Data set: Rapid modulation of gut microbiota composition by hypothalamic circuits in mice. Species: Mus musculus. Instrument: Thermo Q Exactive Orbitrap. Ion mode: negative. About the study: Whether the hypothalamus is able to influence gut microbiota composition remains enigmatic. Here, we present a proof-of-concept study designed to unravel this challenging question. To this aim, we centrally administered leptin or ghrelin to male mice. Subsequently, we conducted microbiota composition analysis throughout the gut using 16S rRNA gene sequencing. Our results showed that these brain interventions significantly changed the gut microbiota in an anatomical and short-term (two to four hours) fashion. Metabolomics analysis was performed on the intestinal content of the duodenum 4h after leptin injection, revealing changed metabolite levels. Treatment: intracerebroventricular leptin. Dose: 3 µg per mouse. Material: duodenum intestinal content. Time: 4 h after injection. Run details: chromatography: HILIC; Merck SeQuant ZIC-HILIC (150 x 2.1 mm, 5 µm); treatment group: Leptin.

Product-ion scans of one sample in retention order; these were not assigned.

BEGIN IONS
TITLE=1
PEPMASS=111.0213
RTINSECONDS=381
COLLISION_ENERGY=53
51.4741 168
53.3615 156
74.7215 194
91.9914 999
97.3443 180
103.3110 196
END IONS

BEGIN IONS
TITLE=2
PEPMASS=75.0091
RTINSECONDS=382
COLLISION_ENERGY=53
67.5931 286
75.0090 999
END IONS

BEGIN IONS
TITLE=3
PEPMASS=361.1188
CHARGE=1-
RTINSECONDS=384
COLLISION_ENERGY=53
54.0305 604
58.0566 789
91.9883 937
91.9936 883
99.0573 830
113.0370 999
174.8585 743
219.8433 755
274.7539 782
361.1205 809
END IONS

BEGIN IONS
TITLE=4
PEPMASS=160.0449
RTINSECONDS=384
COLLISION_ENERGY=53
50.3265 674
52.2050 684
59.3997 714
60.9033 711
75.6490 678
80.3161 710
83.2416 864
91.1922 956
91.9897 851
103.4402 742
112.9985 823
120.5734 769
123.7563 999
134.6616 830
END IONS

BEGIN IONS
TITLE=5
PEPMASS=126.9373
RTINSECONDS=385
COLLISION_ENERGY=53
63.6894 144
66.4086 154
67.4736 138
70.8119 166
77.1257 176
82.9468 256
85.9460 185
91.9890 999
110.6177 181
END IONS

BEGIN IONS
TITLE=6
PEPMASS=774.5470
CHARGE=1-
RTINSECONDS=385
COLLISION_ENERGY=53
75.0082 146
78.9595 999
91.9893 506
129.9109 135
347.3409 164
774.5491 304
END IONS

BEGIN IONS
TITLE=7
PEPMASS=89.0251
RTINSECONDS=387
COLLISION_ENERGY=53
68.0175 28
71.0139 57
84.6749 31
89.0250 999
END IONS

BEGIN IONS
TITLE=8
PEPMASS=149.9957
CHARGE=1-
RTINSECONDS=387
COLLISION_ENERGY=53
65.4892 234
73.2912 191
91.9923 999
98.0546 217
98.7996 248
144.6827 211
149.9957 699
END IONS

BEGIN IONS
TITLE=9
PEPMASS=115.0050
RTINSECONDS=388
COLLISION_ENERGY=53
56.8531 432
58.7621 434
60.4950 423
64.1646 450
91.9911 999
END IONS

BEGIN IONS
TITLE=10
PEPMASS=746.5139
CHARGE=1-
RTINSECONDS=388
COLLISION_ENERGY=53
78.9595 999
91.9888 158
91.9937 166
121.9119 94
267.9332 110
310.6606 113
335.9957 106
346.3238 120
746.5154 324
END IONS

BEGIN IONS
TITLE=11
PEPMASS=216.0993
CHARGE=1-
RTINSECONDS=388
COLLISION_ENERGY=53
56.9610 182
91.9911 999
135.8390 208
138.9736 182
170.8166 235
207.0615 218
END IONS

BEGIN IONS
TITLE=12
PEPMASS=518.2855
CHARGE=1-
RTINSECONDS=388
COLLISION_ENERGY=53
79.9579 258
81.9537 643
81.9619 93
82.9615 121
83.9579 90
88.0672 72
91.9919 365
110.1000 77
176.9569 106
233.7392 92
306.6796 84
518.2890 999
END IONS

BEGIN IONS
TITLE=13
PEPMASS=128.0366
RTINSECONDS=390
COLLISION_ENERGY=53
82.1688 193
91.9893 226
128.0370 999
END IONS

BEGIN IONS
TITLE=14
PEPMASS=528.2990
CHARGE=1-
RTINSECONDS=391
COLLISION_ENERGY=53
61.9269 70
79.9577 999
80.9655 185
106.9822 146
115.1440 77
163.9384 79
220.9897 92
441.0674 77
452.0315 72
493.3694 79
END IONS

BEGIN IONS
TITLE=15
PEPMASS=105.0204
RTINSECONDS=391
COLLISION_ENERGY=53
59.0138 249
72.9935 269
91.9908 999
105.0206 441
END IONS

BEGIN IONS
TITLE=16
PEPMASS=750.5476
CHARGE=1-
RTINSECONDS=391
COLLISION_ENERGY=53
56.0255 100
71.0693 92
78.9594 999
86.0499 95
91.9893 615
227.8733 140
349.7639 120
750.5551 214
END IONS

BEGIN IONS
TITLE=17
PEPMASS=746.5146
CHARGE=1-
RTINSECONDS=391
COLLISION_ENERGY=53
78.9594 999
99.0027 118
187.2093 138
214.2694 119
288.2964 134
455.0577 136
END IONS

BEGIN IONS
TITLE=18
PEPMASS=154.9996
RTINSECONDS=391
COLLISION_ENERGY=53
64.5058 652
69.9283 722
72.1929 789
77.7321 786
81.5776 716
87.9278 736
89.5882 756
91.9928 999
123.8071 752
132.3065 808
151.3228 943
153.2182 796
END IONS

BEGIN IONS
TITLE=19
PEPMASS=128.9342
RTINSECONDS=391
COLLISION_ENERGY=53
51.0628 252
53.8947 258
84.9440 707
91.9881 659
91.9942 999
END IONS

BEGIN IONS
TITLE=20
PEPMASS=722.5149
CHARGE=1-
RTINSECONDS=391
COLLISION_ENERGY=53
78.9595 999
91.9887 562
91.9949 319
114.8872 132
145.0154 144
146.1512 133
226.9802 150
361.1630 182
432.2544 158
525.2823 184
722.5131 273
END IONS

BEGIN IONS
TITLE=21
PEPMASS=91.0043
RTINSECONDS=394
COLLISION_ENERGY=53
50.4045 844
58.4964 859
66.9572 807
75.1854 937
87.7480 999
END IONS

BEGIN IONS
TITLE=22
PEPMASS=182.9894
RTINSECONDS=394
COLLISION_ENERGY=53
68.9959 999
112.9871 221
END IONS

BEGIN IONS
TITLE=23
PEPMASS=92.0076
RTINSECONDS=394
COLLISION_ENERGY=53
64.2259 999
86.3080 804
END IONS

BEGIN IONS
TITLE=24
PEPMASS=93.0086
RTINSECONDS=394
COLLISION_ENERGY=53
53.3834 999
54.8588 759
55.2584 852
56.1247 903
END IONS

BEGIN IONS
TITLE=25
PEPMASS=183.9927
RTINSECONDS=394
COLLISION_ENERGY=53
62.0782 128
68.9960 469
69.9992 426
83.9251 130
91.9911 999
112.9870 144
END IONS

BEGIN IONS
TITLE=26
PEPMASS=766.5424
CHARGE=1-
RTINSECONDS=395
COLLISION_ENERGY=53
58.0137 52
62.9643 71
78.9594 999
91.9922 264
107.1386 64
325.9237 79
335.0091 87
556.3030 74
640.8253 72
766.5402 261
END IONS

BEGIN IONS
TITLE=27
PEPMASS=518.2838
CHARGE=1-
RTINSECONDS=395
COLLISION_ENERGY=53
60.0585 155
79.9580 197
81.9536 944
82.9616 216
91.9896 702
91.9952 339
234.7671 221
518.2863 999
END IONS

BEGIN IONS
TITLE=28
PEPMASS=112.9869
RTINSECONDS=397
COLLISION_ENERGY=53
68.9958 999
112.9870 33
END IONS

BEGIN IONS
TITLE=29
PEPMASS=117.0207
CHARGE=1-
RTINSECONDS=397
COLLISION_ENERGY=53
59.0138 298
73.0297 999
91.9888 500
117.0208 213
END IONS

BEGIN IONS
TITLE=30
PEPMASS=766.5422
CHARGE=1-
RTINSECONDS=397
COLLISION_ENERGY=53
60.0225 37
62.9642 72
78.9595 999
91.9916 341
126.8819 48
168.9978 50
202.9803 43
232.0780 51
283.2642 75
284.2710 51
310.1614 56
314.2980 44
END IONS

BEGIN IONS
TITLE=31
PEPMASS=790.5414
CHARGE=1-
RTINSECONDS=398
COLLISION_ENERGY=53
58.9956 92
78.9595 999
91.9926 143
108.1152 110
324.9261 127
540.2127 133
587.1124 130
690.0590 120
790.5493 320
END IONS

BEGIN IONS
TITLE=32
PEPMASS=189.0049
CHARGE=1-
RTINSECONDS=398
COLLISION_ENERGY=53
59.0139 517
69.9383 294
91.9881 999
91.9945 687
END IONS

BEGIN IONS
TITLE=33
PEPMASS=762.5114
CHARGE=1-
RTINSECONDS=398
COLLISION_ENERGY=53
78.9595 999
101.0859 120
164.8791 125
265.9801 122
276.9325 130
520.8929 143
525.3571 127
663.0376 161
752.6255 143
762.5153 214
END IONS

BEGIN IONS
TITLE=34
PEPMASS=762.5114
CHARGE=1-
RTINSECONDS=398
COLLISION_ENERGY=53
60.0793 130
78.9596 825
91.9922 999
210.2005 164
350.3783 181
END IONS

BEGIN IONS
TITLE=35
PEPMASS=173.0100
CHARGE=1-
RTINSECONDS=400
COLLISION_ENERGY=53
50.5985 622
52.5724 679
57.2909 801
61.2138 707
65.7293 676
66.4112 790
71.0141 999
71.5915 693
86.6896 685
91.7495 867
106.9449 716
120.4001 716
END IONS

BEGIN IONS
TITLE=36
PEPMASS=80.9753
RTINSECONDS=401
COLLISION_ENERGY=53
50.6573 758
51.2192 813
53.1274 770
56.7789 999
68.0114 830
69.7501 768
73.1501 974
END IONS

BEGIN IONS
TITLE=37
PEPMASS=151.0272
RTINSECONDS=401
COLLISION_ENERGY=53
70.1692 574
77.8474 603
91.9892 999
106.4787 652
128.6764 662
141.5496 654
END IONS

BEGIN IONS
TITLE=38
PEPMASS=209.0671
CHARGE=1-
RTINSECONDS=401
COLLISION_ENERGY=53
53.6021 131
61.4164 151
70.7927 121
72.7312 157
72.7518 136
75.8184 125
84.7347 124
91.9904 999
164.3730 146
END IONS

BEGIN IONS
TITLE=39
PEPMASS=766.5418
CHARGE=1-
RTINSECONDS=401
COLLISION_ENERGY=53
78.9595 999
417.8274 263
576.4397 271
709.3411 275
END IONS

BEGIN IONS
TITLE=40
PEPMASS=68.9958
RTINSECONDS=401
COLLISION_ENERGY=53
50.5006 795
52.9919 836
57.9067 999
58.8149 750
61.3761 878
END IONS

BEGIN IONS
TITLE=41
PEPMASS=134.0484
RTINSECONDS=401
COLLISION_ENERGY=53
55.2612 338
58.7387 375
72.5452 402
76.1795 423
105.2890 397
105.5263 365
116.0090 631
132.3348 402
134.0491 999
END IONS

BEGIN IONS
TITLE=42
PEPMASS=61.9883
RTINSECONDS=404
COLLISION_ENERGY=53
61.9884 999
END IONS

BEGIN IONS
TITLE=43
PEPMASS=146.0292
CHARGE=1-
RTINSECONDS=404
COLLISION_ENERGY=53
50.2956 223
51.0856 177
51.3470 186
51.8069 176
56.3776 206
60.2264 203
60.5755 186
75.5442 203
78.9628 200
81.5480 199
91.9909 999
114.3385 251
END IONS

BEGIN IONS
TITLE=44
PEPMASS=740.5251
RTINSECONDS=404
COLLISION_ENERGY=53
78.9594 999
91.9913 518
122.0025 91
234.8339 72
279.2335 133
303.2625 82
408.8602 76
515.5483 86
740.5250 310
END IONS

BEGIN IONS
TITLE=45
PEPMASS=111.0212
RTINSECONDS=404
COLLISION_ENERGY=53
53.9212 508
91.9892 999
91.9939 721
100.1296 491
111.0214 702
END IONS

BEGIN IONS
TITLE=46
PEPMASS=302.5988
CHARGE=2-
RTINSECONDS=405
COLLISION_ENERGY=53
57.2584 153
58.1434 161
68.3281 159
74.9622 173
76.3030 162
79.9577 999
91.9915 237
114.6631 180
137.2937 195
505.8353 193
END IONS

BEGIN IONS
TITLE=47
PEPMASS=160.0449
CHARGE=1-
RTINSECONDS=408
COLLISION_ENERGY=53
53.1230 658
55.5508 773
81.3961 788
89.8979 999
114.5969 798
124.6221 850
END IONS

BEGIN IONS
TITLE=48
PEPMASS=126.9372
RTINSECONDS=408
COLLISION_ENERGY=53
54.1970 126
68.3275 131
70.4381 123
82.9466 471
91.9923 999
121.0162 174
END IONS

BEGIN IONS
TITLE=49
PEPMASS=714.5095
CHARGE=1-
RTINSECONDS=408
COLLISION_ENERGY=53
78.9596 744
91.9932 999
163.9900 190
340.7009 217
END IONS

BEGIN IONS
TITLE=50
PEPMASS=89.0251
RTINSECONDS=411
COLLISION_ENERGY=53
56.0536 26
69.0644 26
79.0384 26
89.0252 999
END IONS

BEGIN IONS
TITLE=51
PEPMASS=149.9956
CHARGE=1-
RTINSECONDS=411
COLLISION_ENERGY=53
52.6544 199
54.2608 205
54.4347 165
55.1792 203
75.9783 172
86.6914 253
91.9913 999
117.6802 191
149.9965 356
END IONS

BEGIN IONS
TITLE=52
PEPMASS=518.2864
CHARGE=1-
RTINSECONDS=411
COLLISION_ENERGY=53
79.9578 220
81.9537 813
81.9620 170
82.9615 153
83.9528 77
83.9580 64
91.9903 53
108.9784 59
122.1506 43
126.0046 50
168.0853 46
205.8349 45
518.2884 999
END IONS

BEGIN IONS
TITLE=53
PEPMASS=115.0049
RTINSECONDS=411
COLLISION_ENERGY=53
54.6317 446
59.1447 353
78.0417 392
91.9880 920
91.9940 999
93.8444 470
110.4328 401
END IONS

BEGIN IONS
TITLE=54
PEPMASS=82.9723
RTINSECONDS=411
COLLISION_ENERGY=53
50.1937 789
51.2689 902
56.2396 919
57.5336 999
60.5576 849
END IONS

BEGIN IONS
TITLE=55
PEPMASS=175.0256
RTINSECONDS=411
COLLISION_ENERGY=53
55.7108 903
55.7262 768
56.3128 926
82.0457 999
84.6757 750
87.0097 987
130.2372 984
139.1883 835
END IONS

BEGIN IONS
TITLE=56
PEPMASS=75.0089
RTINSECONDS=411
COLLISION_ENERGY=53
50.4008 259
57.2062 291
58.2591 373
62.6569 288
66.8606 279
75.0092 999
END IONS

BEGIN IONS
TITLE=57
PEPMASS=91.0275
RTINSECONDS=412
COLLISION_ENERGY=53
53.2110 805
56.2156 627
57.3322 795
57.9162 703
59.4609 748
70.1713 852
83.5295 999
END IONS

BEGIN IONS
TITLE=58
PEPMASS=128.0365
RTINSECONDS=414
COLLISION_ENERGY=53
91.9913 244
110.0586 219
112.1510 190
128.0364 999
END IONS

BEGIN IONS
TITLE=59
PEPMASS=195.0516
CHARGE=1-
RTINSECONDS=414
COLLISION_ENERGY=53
55.9998 206
59.0137 462
91.9933 999
116.1023 253
181.8227 291
END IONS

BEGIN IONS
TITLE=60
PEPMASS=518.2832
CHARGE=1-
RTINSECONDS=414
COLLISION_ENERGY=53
79.9580 194
81.9537 790
81.9620 101
82.9615 125
82.9698 28
83.9532 51
83.9582 75
91.9897 181
108.9778 51
126.0047 40
140.9675 29
335.3667 30
512.0088 35
518.2888 999
END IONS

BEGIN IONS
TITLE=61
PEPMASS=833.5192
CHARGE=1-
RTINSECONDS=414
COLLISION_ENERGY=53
78.9594 999
91.9904 160
96.9707 71
255.2334 87
279.2333 61
833.5211 181
END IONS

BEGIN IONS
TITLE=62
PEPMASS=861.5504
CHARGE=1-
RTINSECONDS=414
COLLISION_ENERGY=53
78.9595 999
96.9708 46
279.2330 51
283.2643 78
861.5550 174
END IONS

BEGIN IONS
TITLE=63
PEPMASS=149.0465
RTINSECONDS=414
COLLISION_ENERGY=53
53.9529 879
59.0138 999
60.0811 875
67.9640 899
END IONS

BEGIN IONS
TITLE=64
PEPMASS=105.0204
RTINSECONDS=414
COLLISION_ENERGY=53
57.8875 395
58.6450 370
67.5819 415
72.9933 478
105.0210 999
END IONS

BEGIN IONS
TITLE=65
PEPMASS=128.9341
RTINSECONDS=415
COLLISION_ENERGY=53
62.4044 445
63.2495 394
75.8518 456
77.8127 532
86.7137 594
91.9890 999
END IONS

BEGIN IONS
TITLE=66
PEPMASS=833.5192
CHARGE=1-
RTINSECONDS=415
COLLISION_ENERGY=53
78.9594 999
91.9873 52
91.9935 198
96.9711 89
256.2370 65
276.9038 35
338.2763 33
395.2070 36
428.7967 40
END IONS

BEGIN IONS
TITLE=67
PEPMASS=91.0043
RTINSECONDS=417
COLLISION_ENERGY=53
50.3631 785
63.9421 999
85.6193 884
END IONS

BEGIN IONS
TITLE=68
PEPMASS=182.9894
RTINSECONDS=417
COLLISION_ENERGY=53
68.9959 999
112.9872 226
END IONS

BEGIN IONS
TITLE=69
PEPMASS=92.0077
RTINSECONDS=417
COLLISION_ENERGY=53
52.3330 779
52.4068 845
66.3413 999
75.5360 886
79.1371 938
END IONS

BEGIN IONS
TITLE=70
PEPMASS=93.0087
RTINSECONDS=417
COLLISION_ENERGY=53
59.6340 852
78.2722 999
80.0347 793
END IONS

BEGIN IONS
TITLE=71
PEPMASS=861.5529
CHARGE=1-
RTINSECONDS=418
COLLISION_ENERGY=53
78.9594 999
96.9709 76
279.2322 49
283.2654 87
861.5606 178
END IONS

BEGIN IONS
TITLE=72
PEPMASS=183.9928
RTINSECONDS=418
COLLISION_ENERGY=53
51.9762 164
68.9959 999
69.9992 562
82.1149 178
86.8988 183
91.9941 600
113.9907 260
END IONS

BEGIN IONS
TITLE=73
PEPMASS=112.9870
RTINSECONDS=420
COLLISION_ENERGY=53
68.9958 999
END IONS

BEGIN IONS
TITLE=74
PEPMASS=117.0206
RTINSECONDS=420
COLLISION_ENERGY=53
59.9603 97
73.0298 999
91.9923 497
100.9486 112
117.0210 245
END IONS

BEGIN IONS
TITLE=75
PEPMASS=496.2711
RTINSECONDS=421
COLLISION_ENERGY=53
60.0255 499
79.9576 601
87.0128 599
91.9902 999
188.7915 607
END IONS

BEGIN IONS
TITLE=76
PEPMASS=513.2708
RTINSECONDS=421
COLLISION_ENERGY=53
50.0177 48
78.1112 48
79.9578 999
80.9657 140
85.0521 54
91.9893 210
106.9823 96
124.0086 54
513.2747 203
END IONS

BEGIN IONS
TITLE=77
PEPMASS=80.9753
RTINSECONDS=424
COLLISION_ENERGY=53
51.1894 971
69.5635 999
73.7440 948
END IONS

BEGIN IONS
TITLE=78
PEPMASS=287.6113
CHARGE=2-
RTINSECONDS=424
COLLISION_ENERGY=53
79.9578 824
80.9654 72
91.9922 64
96.9612 999
106.9823 42
137.7288 37
139.0871 32
175.1639 35
210.7398 37
239.0404 38
287.6136 134
324.5982 37
327.3226 40
478.2647 141
END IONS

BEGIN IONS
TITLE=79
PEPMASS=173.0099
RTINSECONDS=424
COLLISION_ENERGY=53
56.0775 176
83.6681 214
91.9920 999
97.8223 198
105.4305 177
121.7386 196
133.6576 181
142.5937 187
143.2574 252
END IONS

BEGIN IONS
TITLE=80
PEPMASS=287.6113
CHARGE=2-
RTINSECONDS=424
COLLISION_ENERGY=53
79.9578 623
80.9658 78
82.4239 37
91.9901 244
96.9611 999
106.9820 54
180.9744 39
195.1831 40
206.0769 36
287.6118 80
478.2635 104
479.2676 83
486.8224 40
487.3860 44
END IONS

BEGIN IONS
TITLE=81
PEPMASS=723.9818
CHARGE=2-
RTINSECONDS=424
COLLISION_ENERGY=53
152.9972 201
156.5989 51
206.3937 53
279.2332 999
280.2370 184
337.3967 60
391.3952 60
456.4150 66
723.9837 837
END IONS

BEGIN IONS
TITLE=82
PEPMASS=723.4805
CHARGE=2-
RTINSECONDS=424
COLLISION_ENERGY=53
101.5620 61
119.7965 72
130.7855 72
152.9968 151
160.3325 61
212.5276 60
279.2333 999
723.4826 832
756.8342 69
802.8132 69
818.2053 68
1273.6453 75
1273.9889 79
END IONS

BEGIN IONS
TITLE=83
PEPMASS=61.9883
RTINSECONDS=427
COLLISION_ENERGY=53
61.9884 999
END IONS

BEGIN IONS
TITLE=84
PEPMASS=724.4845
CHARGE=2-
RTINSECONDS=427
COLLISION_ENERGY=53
124.6752 136
131.0333 131
152.9980 168
206.8811 165
213.3455 159
225.6752 174
279.2336 999
334.4047 168
348.6341 165
605.5168 190
724.4838 399
1181.2809 175
END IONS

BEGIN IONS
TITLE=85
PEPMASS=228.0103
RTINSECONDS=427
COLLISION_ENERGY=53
79.9578 999
91.9909 103
106.0437 52
119.0515 113
121.0310 110
130.0441 57
131.0517 61
143.0517 65
145.0672 51
189.0569 105
199.0080 33
228.0106 75
END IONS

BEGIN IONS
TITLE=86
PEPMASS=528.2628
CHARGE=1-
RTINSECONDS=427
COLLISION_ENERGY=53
79.9578 999
80.9657 120
106.9824 89
124.0089 95
528.2640 764
END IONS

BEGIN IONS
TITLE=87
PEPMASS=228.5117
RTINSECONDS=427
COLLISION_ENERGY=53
68.9959 999
79.9579 779
91.9901 61
106.0440 47
112.9872 249
119.0517 133
121.0309 107
143.0515 68
145.0669 33
182.9901 77
189.0567 90
199.0060 37
END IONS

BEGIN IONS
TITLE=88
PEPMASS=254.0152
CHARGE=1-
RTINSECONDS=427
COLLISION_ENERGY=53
61.9884 999
END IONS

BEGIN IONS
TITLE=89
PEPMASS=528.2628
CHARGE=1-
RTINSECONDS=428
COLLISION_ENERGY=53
79.9579 999
80.9656 123
91.9881 62
124.0093 60
135.9110 58
423.4732 65
END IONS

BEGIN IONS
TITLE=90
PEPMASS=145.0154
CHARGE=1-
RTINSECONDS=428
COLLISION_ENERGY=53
53.9115 664
66.2281 831
80.2598 845
86.6769 999
86.6825 932
99.9281 874
114.9739 868
END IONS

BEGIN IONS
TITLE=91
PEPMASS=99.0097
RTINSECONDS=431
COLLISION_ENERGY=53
50.8958 291
66.0788 261
71.0143 837
91.9892 999
END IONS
